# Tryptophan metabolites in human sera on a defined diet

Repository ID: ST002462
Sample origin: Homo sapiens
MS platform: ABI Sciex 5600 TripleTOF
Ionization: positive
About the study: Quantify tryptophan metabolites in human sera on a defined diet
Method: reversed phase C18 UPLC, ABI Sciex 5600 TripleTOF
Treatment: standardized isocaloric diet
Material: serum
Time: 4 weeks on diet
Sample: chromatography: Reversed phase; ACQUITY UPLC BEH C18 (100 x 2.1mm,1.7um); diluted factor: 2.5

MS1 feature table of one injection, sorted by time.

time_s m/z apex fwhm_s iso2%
812 430.430 6.9e2 41 -
812 449.307 3.9e2 12 -
812 489.426 3.4e2 23 -
812 211.134 3.3e2 12 -
812 339.291 3.3e2 16 -
812 327.254 3.3e2 18 -
812 469.424 2.5e2 30 -
812 246.258 2.1e2 21 -
812 414.279 1.6e2 25 -
814 416.288 6.5e2 11 -
814 335.261 4.9e2 7 -
814 290.193 3.1e2 14 -
814 149.147 3.0e2 23 -
814 425.308 2.3e2 25 -
814 493.340 2.0e2 18 -
817 441.349 7.9e2 23 -
817 342.340 7.4e2 18 -
817 324.327 6.1e2 11 -
817 277.248 4.5e2 18 -
817 378.306 4.1e2 11 -
817 367.289 4.0e2 18 -
817 394.309 3.5e2 21 -
817 436.398 3.3e2 25 -
817 491.440 3.1e2 16 -
817 407.330 3.0e2 30 -
817 299.295 1.9e2 18 -
817 347.263 1.8e2 32 -
817 402.321 1.1e2 18 -
819 449.345 8.5e2 9 -
819 494.892 8.2e2 11 -
819 380.322 6.1e2 11 -
819 491.911 5.8e2 11 -
819 340.324 4.9e2 11 -
819 367.343 4.6e2 44 -
819 255.225 3.7e2 34 -
819 393.341 3.3e2 25 -
819 207.196 3.0e2 11 -
819 223.194 3.0e2 11 -
819 496.031 2.9e2 9 -
819 468.362 2.6e2 14 -
819 420.368 2.1e2 14 -
819 360.281 1.8e2 9 -
819 335.282 1.6e2 18 -
819 491.394 1.5e2 14 -
821 469.894 6.4e2 14 -
821 361.318 6.3e2 9 -
821 284.328 5.1e2 11 -
821 432.357 4.1e2 9 -
821 439.866 4.1e2 9 -
821 299.255 2.9e2 9 -
821 365.238 2.2e2 39 -
821 247.218 2.2e2 9 -
821 189.168 2.2e2 11 -
821 409.393 2.1e2 14 -
821 359.336 1.4e2 34 -
821 287.305 1.1e2 18 -
823 444.406 7.3e2 7 -
823 417.347 7.0e2 9 -
823 447.878 5.0e2 11 -
823 425.862 4.2e2 7 -
823 197.174 3.9e2 30 -
823 456.392 3.4e2 7 -
823 423.824 1.8e2 48 -
823 273.199 1.4e2 11 -
826 460.341 4.3e2 16 -
826 395.330 3.8e2 12 -
826 237.211 2.6e2 14 -
826 198.170 1.9e2 32 -
826 377.312 1.6e2 23 -
826 381.331 1.6e2 18 -
830 282.311 9.7e2 16 -
830 288.667 9.1e2 9 -
830 415.369 8.7e2 9 -
830 397.358 8.1e2 14 -
830 300.325 2.1e2 14 -
830 483.308 2.0e2 16 -
833 373.285 1.0e3 14 -
833 353.270 9.9e2 14 -
833 486.028 6.5e2 7 -
833 414.838 6.3e2 14 -
833 322.310 6.2e2 16 -
833 384.306 6.2e2 9 -
833 347.332 6.1e2 18 -
833 419.368 5.8e2 18 -
833 406.324 5.7e2 18 -
833 255.261 5.4e2 11 -
833 170.135 5.3e2 14 -
833 415.333 5.3e2 9 -
833 392.822 4.2e2 9 -
833 484.707 3.9e2 7 -
833 437.429 3.5e2 7 -
833 469.695 3.4e2 9 -
833 237.247 3.0e2 14 -
833 367.341 2.9e2 23 -
833 371.362 2.8e2 23 -
833 183.157 2.4e2 23 -
833 457.337 2.2e2 16 -
833 436.335 2.0e2 14 -
833 493.393 1.9e2 16 -
833 113.142 1.5e2 55 -
835 284.291 9.0e2 9 -
835 381.273 6.9e2 11 -
835 186.168 6.5e2 14 -
835 455.359 5.8e2 14 -
835 467.352 5.2e2 18 -
835 441.353 4.9e2 21 -
835 475.368 3.8e2 12 -
835 322.274 3.4e2 9 -
835 169.139 3.4e2 16 -
835 368.230 3.3e2 53 -
835 487.420 2.9e2 23 -
835 409.331 2.8e2 14 -
835 247.218 2.5e2 25 -
835 470.365 2.4e2 16 -
835 341.277 2.2e2 30 -
835 467.317 1.7e2 16 -
835 372.145 1.2e2 16 -
835 283.210 1.0e2 30 -
835 259.271 9.4e1 25 -
837 498.918 5.9e2 11 -
837 240.127 5.4e2 18 -
837 204.160 4.7e2 7 -
837 184.092 4.6e2 9 -
837 379.255 2.9e2 9 -
837 313.276 2.6e2 16 -
837 349.328 2.3e2 71 -
840 172.150 9.8e2 9 -
840 479.882 9.6e2 7 -
840 446.369 7.7e2 28 -
840 155.122 7.4e2 11 -
840 476.903 5.7e2 14 -
840 415.205 5.4e2 9 -
840 456.671 5.4e2 9 -
840 188.147 5.4e2 11 -
840 339.254 5.3e2 9 -
840 261.177 5.2e2 51 -
840 485.416 4.7e2 9 -
840 356.276 3.2e2 9 -
840 384.371 2.8e2 41 -
840 465.445 2.7e2 16 -
840 171.119 2.6e2 14 -
840 405.315 2.4e2 14 -
840 341.355 2.3e2 18 -
840 313.347 2.0e2 18 -
840 145.136 2.0e2 18 -
840 251.227 2.0e2 21 -
840 307.256 1.7e2 34 -
840 447.438 1.7e2 9 -
840 369.228 1.7e2 23 -
840 387.337 1.6e2 21 -
840 356.331 1.5e2 14 -
840 361.280 1.5e2 60 -
840 175.161 1.3e2 18 -
842 427.316 9.4e2 16 -
842 454.888 4.8e2 11 -
842 351.271 4.5e2 16 -
842 159.154 3.1e2 44 -
842 486.357 1.9e2 9 -
844 443.863 8.2e2 18 -
844 424.332 3.1e2 21 -
844 498.725 2.4e2 14 -
844 253.244 2.4e2 18 -
844 354.276 1.8e2 16 -
846 424.858 3.1e2 12 -
846 302.179 2.1e2 23 -
846 494.377 2.0e2 16 -
849 276.666 4.9e2 16 -
849 104.115 3.9e2 12 -
851 451.442 5.6e2 16 -
851 277.212 2.9e2 7 -
851 270.238 2.8e2 14 -
853 421.847 7.9e2 16 -
853 452.361 5.1e2 16 -
853 300.316 5.1e2 30 -
853 476.021 5.0e2 12 -
853 490.698 4.0e2 18 -
853 459.691 3.8e2 11 -
853 413.834 3.2e2 16 -
853 489.047 3.2e2 21 -
853 217.205 1.8e2 14 -
853 385.391 1.4e2 23 -
853 444.867 1.3e2 16 -
856 357.303 1.0e3 9 -
856 461.346 9.4e2 9 -
856 313.272 7.5e2 9 -
856 391.405 6.8e2 14 -
856 350.272 6.5e2 16 -
856 312.292 4.1e2 9 -
856 388.292 4.0e2 14 -
856 351.290 3.6e2 21 -
856 461.678 3.4e2 9 -
856 309.334 2.7e2 25 -
856 481.335 2.6e2 14 -
856 396.381 2.3e2 11 -
856 372.406 2.2e2 76 -
856 385.809 2.1e2 16 -
856 433.422 1.7e2 21 -
856 304.260 1.7e2 16 -
856 351.344 1.4e2 18 -
856 383.414 1.1e2 46 -
858 446.666 5.2e2 14 -
858 407.293 3.0e2 21 -
858 203.187 3.0e2 67 -
858 184.188 2.9e2 9 -
858 305.271 2.0e2 16 -
860 149.038 1.0e3 23 -
860 338.272 8.2e2 14 -
860 91.061 6.4e2 9 -
860 200.186 4.4e2 11 -
860 337.275 4.4e2 7 -
860 367.337 4.2e2 18 -
860 459.352 3.2e2 25 -
860 369.304 2.2e2 16 -
860 395.375 2.1e2 21 -
860 292.258 2.0e2 14 -
860 189.183 1.7e2 28 -
860 261.233 1.1e2 14 -
863 495.403 7.4e2 18 -
863 315.254 6.9e2 16 -
863 124.098 4.9e2 44 -
863 484.418 2.6e2 16 -
863 380.795 1.8e2 14 -
865 462.354 7.2e2 11 -
865 186.168 1.5e2 11 -
867 172.151 1.0e3 16 -
867 284.328 7.0e2 16 -
867 67.033 6.8e2 41 -
867 353.221 4.7e2 9 -
867 483.911 2.6e2 16 -
867 61.044 1.9e2 39 -
867 253.281 1.9e2 18 -
867 165.180 1.1e2 18 -
869 494.904 9.6e2 18 -
869 446.351 7.6e2 9 -
869 305.283 7.2e2 12 -
869 279.191 6.7e2 16 -
869 464.875 5.1e2 14 -
869 415.203 5.1e2 7 -
869 486.892 4.6e2 21 -
869 367.342 4.1e2 30 -
869 495.707 4.1e2 16 -
869 429.306 4.0e2 18 -
869 488.382 4.0e2 9 -
869 493.720 4.0e2 16 -
869 415.323 3.7e2 34 -
869 455.334 3.6e2 14 -
869 423.318 3.4e2 48 -
869 481.028 3.3e2 14 -
869 461.895 2.4e2 14 -
869 329.285 2.3e2 9 -
869 385.391 1.9e2 12 -
869 259.269 1.4e2 14 -
869 451.433 1.3e2 12 -
872 348.329 8.4e2 12 -
872 343.373 5.5e2 21 -
872 155.122 4.9e2 14 -
872 383.339 3.4e2 14 -
872 194.136 3.3e2 12 -
872 347.299 2.9e2 12 -
872 479.041 2.7e2 14 -
872 367.290 2.7e2 14 -
872 337.271 2.1e2 12 -
872 291.300 1.8e2 14 -
872 317.282 1.1e2 21 -
874 297.277 7.7e2 11 -
874 450.873 6.2e2 16 -
874 442.358 6.2e2 16 -
874 484.387 6.2e2 11 -
874 286.270 4.8e2 11 -
874 443.239 4.8e2 9 -
874 492.409 4.5e2 14 -
874 364.326 3.8e2 11 -
874 455.378 3.6e2 14 -
874 440.317 2.1e2 11 -
874 335.297 2.1e2 14 -
874 487.359 2.0e2 14 -
874 207.196 1.5e2 9 -
876 483.437 9.9e2 11 -
876 467.356 7.5e2 21 -
876 319.262 5.1e2 11 -
876 480.694 4.7e2 9 -
876 494.425 4.5e2 14 -
876 466.016 3.6e2 18 -
876 219.235 2.9e2 16 -
876 393.341 2.7e2 28 -
876 257.275 2.2e2 11 -
876 447.439 1.6e2 32 -
876 385.220 1.3e2 16 -
876 115.121 9.6e1 25 -
876 99.977 8.8e1 23 -
876 90.514 7.8e1 18 -
879 278.241 1.0e3 11 -
879 471.437 9.4e2 7 -
879 460.382 7.0e2 14 -
879 250.241 6.0e2 16 -
879 461.385 4.7e2 25 -
879 431.835 4.4e2 16 -
879 420.342 3.9e2 14 -
879 489.423 3.5e2 21 -
879 428.855 2.6e2 16 -
879 373.307 2.5e2 18 -
879 361.210 2.3e2 14 -
879 439.879 2.2e2 16 -
879 417.349 2.1e2 21 -
879 173.171 1.3e2 21 -
879 403.406 1.3e2 48 -
879 239.262 1.2e2 14 -
879 267.262 1.1e2 18 -
881 468.365 1.0e3 23 -
881 270.273 9.4e2 9 -
881 133.113 5.3e2 34 -
883 499.394 5.2e2 9 -
883 275.192 1.9e2 18 -
883 362.216 1.3e2 21 -
883 377.373 1.1e2 14 -
886 170.171 1.0e3 9 -
886 147.130 8.3e2 9 -
886 192.156 6.6e2 18 -
886 153.142 6.0e2 14 -
886 429.358 2.5e2 9 -
886 220.204 2.3e2 12 -
886 299.255 8.7e1 21 -
888 385.354 4.5e2 9 -
888 324.328 4.2e2 32 -
888 311.215 2.6e2 12 -
888 420.370 1.7e2 18 -
890 149.110 8.6e2 14 -
890 121.112 7.2e2 16 -
890 422.815 6.3e2 46 -
890 409.316 6.1e2 21 -
890 175.166 6.0e2 7 -
890 181.176 5.2e2 14 -
890 163.163 5.1e2 14 -
890 243.240 4.3e2 14 -
890 347.302 3.8e2 16 -
890 398.813 3.1e2 37 -
890 139.124 3.1e2 21 -
890 365.313 2.4e2 18 -
890 355.151 1.1e2 46 -
892 495.426 5.8e2 7 -
892 493.400 5.2e2 23 -
892 420.291 4.3e2 18 -
892 355.297 3.1e2 25 -
892 490.921 1.7e2 14 -
892 203.186 1.2e2 16 -
892 342.319 9.6e1 46 -
895 473.206 6.8e2 11 -
895 137.145 4.6e2 9 -
895 283.258 3.3e2 9 -
895 97.073 2.9e2 11 -
895 395.152 2.5e2 16 -
895 81.024 2.3e2 9 -
897 445.424 4.0e2 14 -
897 235.194 1.5e2 23 -
897 383.253 8.6e1 23 -
899 123.127 1.0e3 9 -
899 147.131 8.7e2 9 -
899 296.292 8.0e2 11 -
899 114.101 7.2e2 30 -
899 97.109 5.6e2 9 -
899 85.071 5.1e2 14 -
899 351.177 4.4e2 16 -
899 105.078 2.7e2 23 -
899 123.091 2.0e2 37 -
902 453.369 3.1e2 18 -
904 139.124 5.5e2 9 -
904 479.897 5.0e2 14 -
904 482.879 5.0e2 16 -
904 452.367 4.8e2 11 -
904 151.126 4.6e2 14 -
904 239.263 4.6e2 7 -
904 463.399 4.0e2 16 -
904 471.384 3.7e2 18 -
904 284.296 2.5e2 21 -
904 419.307 2.1e2 21 -
904 460.390 1.8e2 21 -
904 468.906 1.2e2 16 -
906 341.346 4.6e2 9 -
906 433.349 3.7e2 21 -
906 485.386 2.5e2 30 -
906 395.377 2.1e2 37 -
906 473.404 1.6e2 23 -
906 418.305 1.1e2 16 -
909 460.358 7.8e2 9 -
909 451.360 7.2e2 28 -
909 67.033 6.3e2 14 -
909 491.359 5.5e2 18 -
909 141.104 5.4e2 14 -
909 195.121 3.5e2 9 -
909 449.369 2.7e2 23 -
909 457.881 2.6e2 12 -
909 420.299 2.1e2 9 -
909 327.257 1.6e2 18 -
909 485.701 1.5e2 9 -
909 424.321 1.4e2 12 -
909 438.375 1.4e2 16 -
909 355.334 8.1e1 23 -
909 215.150 7.7e1 21 -
911 323.258 7.0e2 11 -
911 443.385 2.0e2 30 -
